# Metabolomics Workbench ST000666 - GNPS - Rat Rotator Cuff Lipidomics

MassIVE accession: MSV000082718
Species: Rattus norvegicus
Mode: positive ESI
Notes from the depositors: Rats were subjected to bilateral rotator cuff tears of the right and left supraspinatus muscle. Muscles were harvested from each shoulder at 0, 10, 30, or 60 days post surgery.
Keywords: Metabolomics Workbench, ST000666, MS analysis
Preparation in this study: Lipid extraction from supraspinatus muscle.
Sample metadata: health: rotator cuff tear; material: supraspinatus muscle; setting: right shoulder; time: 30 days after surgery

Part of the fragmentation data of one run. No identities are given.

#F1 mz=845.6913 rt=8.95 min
739.5868 100
713.5712 16
184.0726 6
195.0362 3
787.6078 2
601.5230 1
623.5065 1

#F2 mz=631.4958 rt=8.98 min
625.5209 100
631.4954 82
293.2113 11

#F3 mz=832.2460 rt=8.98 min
832.2432 100
647.4614 55
355.0705 21
775.6525 12
441.2907 5
281.0509 4
429.0906 4
221.0842 4
503.1075 3
591.3969 3
299.0615 3
347.1776 2
415.0388 2
341.0190 2
577.1260 2
775.5563 1
291.1146 1
239.0950 1
359.0307 1
385.2310 1
815.2061 1
295.1024 1
369.1217 1
400.9832 1
207.0334 1
489.0627 1
266.9983 1
479.2760 1

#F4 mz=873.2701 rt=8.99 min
873.2716 100
862.7474 44
860.7361 22
575.5028 20
827.7161 17
589.4836 15
832.2425 13
184.0728 9
59.0626 8
549.4877 7
547.4711 6
563.4675 6
571.4741 5
845.7253 5
615.4974 5
862.6711 5
573.4902 5
591.4998 5
647.4605 4
587.4673 4
843.7078 4
577.5221 4
603.5411 4
601.5131 4
565.4803 4
617.5079 3
862.5264 2
862.5791 2

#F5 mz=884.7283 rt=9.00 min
884.7218 100
873.2679 25
867.7093 14
794.6180 13
872.7156 9
587.4689 8
573.4888 6
611.4681 6
849.6985 6
575.5026 5
599.5042 5
862.7476 4
601.5181 3
589.4861 3
613.4843 3
571.4748 3
860.7373 3
585.4523 3
730.5670 2
184.0723 2
197.0801 2
563.4670 2
866.7296 2
832.2477 1
591.4982 1
615.4982 1
827.7184 1
793.6168 1

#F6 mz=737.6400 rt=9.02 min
696.6111 100
686.6454 45
397.3317 38
591.5377 36
409.3311 30
577.5212 30
646.6532 27
423.3484 23
737.6366 21
696.6855 15
395.3195 8
678.6808 5
411.3442 4
59.0632 4
381.3054 3
605.5472 3
383.3154 2
679.6019 2
581.5405 2
264.2680 2
425.3700 2
601.5269 2
265.2536 2
696.4718 2
346.3368 2
619.5812 2
702.5687 1
599.5001 1

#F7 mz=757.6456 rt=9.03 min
696.6171 100
757.6494 57
686.6434 37
737.6356 36
397.3314 30
591.5363 26
646.6511 24
577.5202 23
409.3304 23
423.3483 19
601.5241 9
737.5816 8
59.0628 8
737.5244 7
696.6835 7
184.0716 6
678.6798 6
619.5092 6
264.2688 5
411.3466 5
628.6465 5
737.4943 4
437.3553 3
395.3118 3
720.5632 3
699.4991 3
383.3122 3
623.5015 3

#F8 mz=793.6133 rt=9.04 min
760.5884 100
793.6168 59
760.6480 34
184.0723 17
463.3777 15
599.5046 12
743.6218 7
652.5373 4
573.4879 4
465.4008 4
461.3642 3
197.0793 3
489.3932 2
571.4745 2
735.5680 2
729.5590 2
761.5974 2
437.3597 1
655.5651 1
491.4111 1
355.1898 1
575.5009 1
185.0744 1
627.5240 1
339.1981 1

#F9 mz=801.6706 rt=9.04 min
793.6158 100
760.5865 50
184.0722 43
760.6452 23
59.0627 8
652.5393 7
599.5069 6
551.4984 6
793.2046 6
729.5583 5
735.5708 5
761.5807 4
573.4902 4
463.3759 3
197.0840 3
793.7133 3
783.6908 3
545.4509 2
576.5089 2
784.6169 2
743.6320 2
743.5721 2
463.4119 2
775.5574 2
575.5176 2
233.1890 2
313.2786 2
601.5190 2

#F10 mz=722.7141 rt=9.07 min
722.7116 100
603.5351 68
425.3622 58
423.3464 58
646.6501 55
617.5496 33
421.3315 28
407.3153 19
589.5204 16
575.5040 15
264.2683 14
449.3636 14
435.3472 13
59.0626 10
409.3308 10
664.6631 8
628.6388 5
263.2358 5
705.6047 4
561.4877 4
463.3775 3
282.2800 2
549.4865 2
437.3623 2
720.3560 2
395.3146 2
265.2519 2
720.4222 2

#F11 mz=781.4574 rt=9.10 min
599.5038 100
727.5857 32
781.4607 17
587.0587 2
727.7432 2
407.4239 2

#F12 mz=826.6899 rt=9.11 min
786.6578 100
786.6027 38
489.3928 33
599.5033 29
826.6800 23
784.5897 18
184.0729 16
597.4893 12
784.6423 11
491.4086 11
769.6429 8
769.6205 4
809.6288 4
625.5135 3
575.5036 3
781.4599 3
573.4994 3
601.5249 3
463.3781 2
439.3771 2
727.5815 2
263.2368 2
487.3795 2
768.5480 2
551.4897 2
751.6221 2
527.3794 2
59.0625 2

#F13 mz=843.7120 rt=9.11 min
843.7150 100
786.6110 39
786.6575 33
826.6762 14
184.0720 11
489.3933 10
587.4702 9
589.4807 8
615.4991 7
549.4874 6
599.4976 6
277.2154 5
561.4521 4
769.6467 4
784.6495 4
809.6308 4
491.4067 3
597.4896 3
784.5891 3
599.5141 3
826.7300 3
551.5089 2
826.6185 2
527.3677 2
785.5947 2
625.5170 1
825.7131 1
601.5182 1

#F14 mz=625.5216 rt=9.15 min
615.4972 100
625.5184 92
549.4881 14
277.2146 2
195.0352 1
615.1940 1
279.2331 1
237.0834 1

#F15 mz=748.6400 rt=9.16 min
748.6470 100
725.6378 75
625.5206 39
575.5069 17
615.4950 13
451.3785 9
725.5408 8
475.3788 7
561.4892 7
385.2782 6
337.2733 5
313.2744 4
453.3966 4
573.4858 4
184.0734 4
364.2630 3
549.4895 3
489.3940 3
731.6163 3
449.3590 3
629.5527 3
491.4130 2
421.3256 2
477.3978 2
559.4714 2
601.5232 2
607.5113 2
547.4832 2

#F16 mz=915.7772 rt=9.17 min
915.7733 100
748.6449 17
880.7488 11
898.7521 8
618.5159 6
725.6420 5
575.5019 4
617.5123 4
616.5011 4
748.5268 4
615.4974 4
600.5081 3
602.5195 3
601.5212 3
625.5173 2
603.5273 2
451.3815 2
599.5020 2
604.5284 1
385.2741 1
614.4847 1
475.3756 1
576.5042 1
561.4883 1
897.7531 1
59.0624 1
337.2753 1
633.5089 1

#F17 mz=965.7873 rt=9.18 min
917.7236 100
965.7794 34
882.7668 13
602.5237 6
600.5056 5
601.5189 3
599.5040 2
900.7758 2
930.7690 2

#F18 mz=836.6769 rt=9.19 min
836.6842 100
760.5826 51
774.6607 29
760.6439 14
563.4647 14
491.4114 10
591.4968 10
751.6559 9
477.3922 8
819.7076 8
523.4746 8
599.5060 7
577.5101 7
774.5427 6
184.0730 6
689.5720 5
774.5919 5
601.5131 5
439.3772 4
515.4099 3
575.5062 3
576.5105 3
819.6477 3
551.5058 3
647.5007 3
623.4985 3
619.5261 2
549.4929 2

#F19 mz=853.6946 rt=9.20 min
853.7063 100
836.6746 64
836.7275 44
760.5889 20
563.4699 18
774.6650 17
591.5021 14
836.6163 11
491.4068 10
523.4752 10
601.5200 9
760.6410 8
577.5109 8
819.6974 7
599.5057 5
602.5237 5
647.4975 4
774.5610 4
539.4115 4
549.4898 4
59.0625 4
551.5072 4
689.5740 4
477.3929 4
751.6606 3
565.4894 3
575.5079 3
576.5164 3

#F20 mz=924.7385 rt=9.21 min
895.7392 100
613.4818 35
615.4984 31
601.5180 26
277.2158 9
869.7189 4
599.5017 3
639.4939 1
651.4778 1
179.1434 1

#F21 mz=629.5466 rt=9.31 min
615.4987 100
577.5162 70
629.5474 42
279.2333 3
261.2194 2
615.6297 2
615.4286 2
613.5455 1
575.6761 1
265.2523 1
251.2375 1

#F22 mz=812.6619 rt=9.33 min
812.6681 100
793.6307 45
803.6879 12
795.6362 10
197.0807 6
491.4102 4
625.5171 4
547.4734 3
575.5010 3
539.4075 3
513.3937 2
467.4113 2
767.6187 2
237.1119 2
599.5034 2
515.4077 2
465.3950 2
184.0726 2
601.5135 1
573.4943 1
493.4254 1
779.5950 1
313.2605 1
571.4728 1
263.1278 1
235.0958 1
545.4529 1
149.1314 1

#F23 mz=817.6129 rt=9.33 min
812.6682 100
817.6232 97
793.6301 21
795.6387 11
625.5204 5
803.6826 5
184.0730 4
197.0810 4
547.4730 4
491.4103 4
539.4112 4
465.3909 3
575.5004 3
515.4043 2
467.4099 2
759.5740 2
573.4888 2
545.4507 2
812.5522 2
237.1124 2
599.5054 2
513.3964 2
567.4456 2
812.5162 1
815.0109 1
577.5148 1
601.5225 1
767.6373 1

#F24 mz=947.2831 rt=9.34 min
914.7825 100
615.5007 94
601.5200 87
617.5166 66
947.2875 48
897.7546 31
603.5350 15
279.2324 5
599.5033 5
59.0631 3
613.4843 3
595.4756 3
575.5039 2
641.5156 2
879.7431 2
591.5031 2
261.2209 1
339.2892 1
265.2501 1
243.2141 1
619.5016 1

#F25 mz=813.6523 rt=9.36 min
788.6788 100
491.4096 68
599.5051 47
468.4116 22
796.6350 22
467.4094 17
489.3924 16
601.5203 16
197.0803 15
771.6544 15
184.0732 11
573.4891 10
493.4272 10
540.4149 7
571.4709 7
519.4449 7
624.5090 7
517.4276 6
575.5051 5
576.5063 5
788.6036 5
539.4102 5
198.0835 4
547.4782 3
492.4123 3
515.4131 3
626.5193 3
311.2374 2

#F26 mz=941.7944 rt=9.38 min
941.7912 100
877.7570 43
867.7086 12
924.7771 7
604.5323 4
628.5389 4
578.5201 4
618.5173 4
644.5335 4
602.5192 3
577.5153 3
906.7655 3
616.5017 3
642.5185 2
603.5238 2
627.5297 2
617.5143 2
641.5139 2
564.5062 2
601.5214 2
860.7384 2
643.5302 2
615.5009 1
620.5239 1
626.5223 1
576.5104 1
877.6190 1
630.5558 1

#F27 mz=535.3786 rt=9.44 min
535.3789 100
197.0812 38
455.3160 18
237.1124 3
503.3511 3
517.3713 3
161.1326 2
231.1022 2
251.1296 2
181.0850 2
413.2702 2
175.1476 2
149.1324 2
285.2584 1
217.1945 1
195.1015 1
263.1295 1
437.3060 1
163.1474 1
189.1638 1
409.3883 1
203.1796 1
147.1167 1
423.2921 1
219.1022 1
215.1773 1
223.0959 1
169.0863 1

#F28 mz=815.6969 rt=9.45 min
815.6949 100
713.5518 21
798.6571 12
600.5078 7
197.0807 7
518.4275 6
713.6495 5
517.4235 5
574.4921 4
184.0730 3
440.3802 3
520.4454 2
439.3756 2
198.0839 2
599.5047 2
552.5071 2
570.4589 2
712.6472 2
598.4938 2
548.4754 2
573.4874 2
519.4415 2
544.4455 2
551.5032 1
576.5109 1
580.5419 1
780.6385 1
547.4754 1

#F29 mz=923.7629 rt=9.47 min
923.7656 100
897.7524 64
615.4980 16
603.5333 11
613.4781 8
617.5087 7
601.5168 4
277.2156 3
641.5123 2
629.5513 2
897.6751 2
871.7309 2
897.5807 2
643.5276 2
879.7495 1

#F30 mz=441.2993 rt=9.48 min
197.0802 100
441.2992 70
399.2535 62
381.2410 9
423.2884 7
299.1630 7
367.2264 7
181.0847 6
199.0742 6
263.1281 6
211.0954 6
289.1448 5
235.0989 5
223.0956 5
195.1051 5
154.0619 5
189.1618 4
353.2572 4
219.1063 4
311.1622 4
203.1832 4
182.0611 4
231.2122 4
237.1146 4
399.3198 4
231.1016 4
151.0777 3
163.1484 3

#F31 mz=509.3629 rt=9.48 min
197.0808 100
509.3612 85
441.3022 60
399.2546 34
423.2881 10
381.2457 8
491.3465 7
237.1106 6
219.1019 6
477.3371 6
299.1621 6
161.1318 6
231.1000 6
223.0953 5
221.1157 5
231.2107 5
441.3875 5
409.2711 5
367.2263 5
263.1307 5
177.1619 4
349.2129 4
169.0857 4
203.1812 4
235.0956 4
448.9955 4
135.1170 4
423.3109 4

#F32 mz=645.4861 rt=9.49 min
577.5204 100
645.4875 32
197.0805 12
577.4302 11
509.3629 4
441.3015 2
265.2566 1
576.5077 1
237.1125 1

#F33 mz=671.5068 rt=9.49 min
577.5190 100
671.5010 56
645.4865 47
197.0804 26
577.4263 9
509.3611 3
441.3018 2
653.5020 2
237.1123 2
627.4841 2
163.1467 2
645.5721 2
339.3077 2
231.1053 2
645.6628 1
575.4052 1
645.5967 1
209.0815 1
177.1633 1
509.3262 1
301.1923 1
331.1903 1

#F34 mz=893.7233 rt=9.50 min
893.7282 100
617.5155 31
577.5214 30
591.5007 19
890.7785 19
873.7490 7
593.5091 7
619.5229 5
575.5009 5
858.7673 4
578.5231 4
579.5231 4
876.7694 4
620.5278 3
571.4739 3
599.5078 2
594.5126 2
604.5391 2
279.2331 2
580.5338 2
569.4566 2
574.4883 2
603.5318 2
592.5043 1
618.5198 1
576.5095 1
602.5201 1
589.4836 1

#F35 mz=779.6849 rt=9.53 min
575.5041 100
491.4110 84
467.4095 72
779.6763 24
603.5320 19
764.6797 18
465.3939 17
519.4431 12
547.4727 12
463.3787 5
493.4284 5
263.2384 5
744.6298 3
549.4855 2
239.2367 2
59.0643 2
245.2272 2
577.5190 2
313.2738 1
495.4402 1
155.1424 1
489.8593 1
521.4556 1

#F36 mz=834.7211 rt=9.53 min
575.5038 100
834.7178 83
802.6915 48
802.7653 25
603.5356 16
577.5192 15
522.5266 14
505.4248 8
561.4698 7
784.7574 6
601.5220 5
491.4113 5
467.4091 4
817.6879 4
573.4886 4
540.5376 4
785.6667 4
549.4893 3
547.4715 3
779.6760 3
503.4091 3
184.0738 3
545.4593 3
533.4574 2
531.4426 2
507.4397 2
519.4442 2
529.4284 2

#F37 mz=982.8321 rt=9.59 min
933.7963 100
982.8278 98
964.7882 92
897.6960 28
603.5374 13
881.7516 7
947.7706 6
619.5323 6
281.0500 5
505.1100 5
663.4930 5
355.0705 5
929.7607 4
504.1081 4
431.0870 4
503.1084 4
429.0886 4
357.0685 4
430.0889 4
651.5378 3
770.6289 3
221.0840 3
356.0706 3
665.5109 3
59.0636 3
601.5171 3
964.6523 2
605.5518 2

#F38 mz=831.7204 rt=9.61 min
831.7159 100
828.7092 76
599.5039 13
531.4393 13
603.5355 10
59.0636 10
811.6760 7
533.4579 5
571.4689 5
561.4841 4
726.6613 4
569.4559 4
573.4874 4
559.4744 3
587.5077 3
601.5198 3
814.6810 2
337.2748 2
597.4849 2
575.5013 2
529.4282 2
535.4703 2
551.5029 1
453.3919 1
583.4817 1
828.6266 1
543.4407 1
828.5583 1

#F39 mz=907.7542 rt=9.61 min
907.7618 100
894.7465 43
597.4806 14
599.4939 14
598.4903 14
877.7159 11
596.4739 9
59.0632 6
822.6627 5
577.5215 4
601.5118 3
600.5062 3
595.4698 2
603.5336 2
871.6744 2
859.7220 2
579.5328 2
575.4998 1
578.5205 1
605.5498 1
261.2220 1
876.7105 1
580.5370 1
890.7338 1

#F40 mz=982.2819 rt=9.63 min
982.2795 100
980.2804 46
429.0884 9
921.7486 8
503.1078 7
355.0701 7
897.6964 6
299.0623 4
979.8098 4
281.0506 4
505.1069 4
431.0855 3
430.0897 3
504.1068 2
359.0295 2
221.0842 2
357.0690 2
965.2539 2
356.0695 2
415.0389 2
341.0186 2
295.1038 1
239.0948 1
283.0499 1
282.0514 1
369.1230 1
300.0624 1
417.0324 1

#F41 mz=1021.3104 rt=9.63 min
982.2767 100
1021.3034 68
981.8229 19
980.2825 10
897.6993 8
429.0901 5
431.0895 4
355.0701 4
503.1106 4
505.1060 3
299.0611 3
59.0638 3
430.0936 3
504.1083 3
982.6837 2
982.6425 2
965.2537 2
357.0696 2
359.0318 2
301.0588 1
281.0478 1
356.0674 1
239.0948 1
361.0260 1
982.8291 1
300.0611 1
360.0285 1
982.7178 1

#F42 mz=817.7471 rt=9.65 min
520.4446 100
519.4412 93
600.5075 70
800.6859 62
599.5040 42
572.4761 37
548.4756 30
547.4733 23
571.4724 23
546.4600 21
522.4602 20
602.5231 20
521.4559 16
518.4289 16
545.4567 15
574.4912 15
517.4256 13
601.5207 11
573.4883 10
782.6752 8
576.5067 8
544.4417 7
815.1234 5
799.6806 5
575.5027 5
263.2374 5
543.4415 4
337.2737 4

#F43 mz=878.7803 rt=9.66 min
875.7163 100
873.6909 30
873.7516 14
533.4548 8
577.5179 8
591.5013 8
619.5296 7
563.5015 6
857.7314 6
605.5176 5
861.7505 5
617.5146 5
579.5317 4
621.4856 4
565.5168 4
595.4751 3
623.5002 3
573.4896 3
578.5190 3
593.5058 3
861.7045 3
601.5201 3
589.4857 3
597.4856 2
618.5160 2
557.4573 2
579.4982 2
559.4697 2

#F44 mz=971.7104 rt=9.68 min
971.7198 100
897.6979 29
913.6816 27
643.4697 1
968.6424 1

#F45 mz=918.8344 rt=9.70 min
901.7413 100
619.5273 98
621.4901 63
597.4882 60
603.5347 52
617.5126 45
599.5033 43
623.5041 42
605.5428 40
604.5397 30
618.5176 29
883.7646 28
571.4717 27
904.7480 24
649.5195 16
601.5170 14
645.5449 13
616.5027 13
647.5032 10
573.4811 9
595.4714 9
620.5342 9
337.2749 8
625.5182 8
915.8584 7
572.4749 7
577.5192 7
602.5237 6

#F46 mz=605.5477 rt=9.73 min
605.5510 100
547.4710 53
429.3716 40
217.0171 7
411.0497 6
371.0557 3
305.1392 2
603.6281 2
165.0907 2
205.1213 1
547.3230 1
265.2500 1
191.1072 1
195.0370 1
411.0740 1
445.0231 1
81.0714 1
247.2400 1
267.2638 1
265.2682 1
289.2214 1
219.1412 1
401.3429 1
71.0883 1
69.0740 1
547.3725 1
163.1486 1
547.5531 1

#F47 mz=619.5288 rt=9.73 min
605.5493 100
619.5300 89
547.4723 29
429.3722 18
217.0191 5
411.0439 4
603.6358 2
265.2541 2
617.5880 2
560.1743 2
279.2313 2
605.6209 1
411.0640 1
605.3479 1
605.4326 1

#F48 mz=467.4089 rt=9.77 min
467.4102 100
445.3698 88
307.3014 10
427.3531 9
289.2903 8
417.3715 7
385.3441 7
429.0891 6
235.1350 6
403.3568 5
399.3746 5
203.1116 5
193.0814 5
165.0904 5
57.0730 4
139.0750 4
165.0548 4
149.1319 4
205.1265 3
195.0400 3
213.1297 3
177.0895 3
155.1425 3
231.1394 3
305.2501 3
193.1234 3
177.1299 2
239.2371 2

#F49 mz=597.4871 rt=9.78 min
597.4886 100
573.4875 19
571.4716 13
551.5078 1
261.2232 1
263.2362 1
595.6049 1
467.4150 1
317.2489 1

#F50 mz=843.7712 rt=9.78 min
826.7021 100
575.5045 93
547.4741 82
522.4605 72
521.4577 71
576.5082 71
495.4419 70
570.4618 63
546.4618 55
519.4421 53
602.5234 50
598.4925 38
544.4446 32
572.4767 32
545.4575 30
569.4572 29
548.4766 29
493.4261 26
574.4914 24
600.5078 21
578.5239 20
601.5202 20
603.5349 19
550.4916 19
543.4416 17
549.4874 17
626.5232 16
571.4739 15

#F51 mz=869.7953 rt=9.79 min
852.7166 100
572.4747 98
574.4908 67
600.5071 59
571.4722 58
598.4914 49
573.4873 37
599.5037 29
596.4760 27
597.4888 23
570.4611 22
602.5231 22
576.5080 18
834.7055 14
595.4728 12
569.4573 11
575.5039 10
601.5201 10
843.7297 9
548.4760 7
866.9958 6
337.2742 6
261.2218 5
547.4730 4
522.4592 4
338.2781 4
624.5077 4
263.2374 4
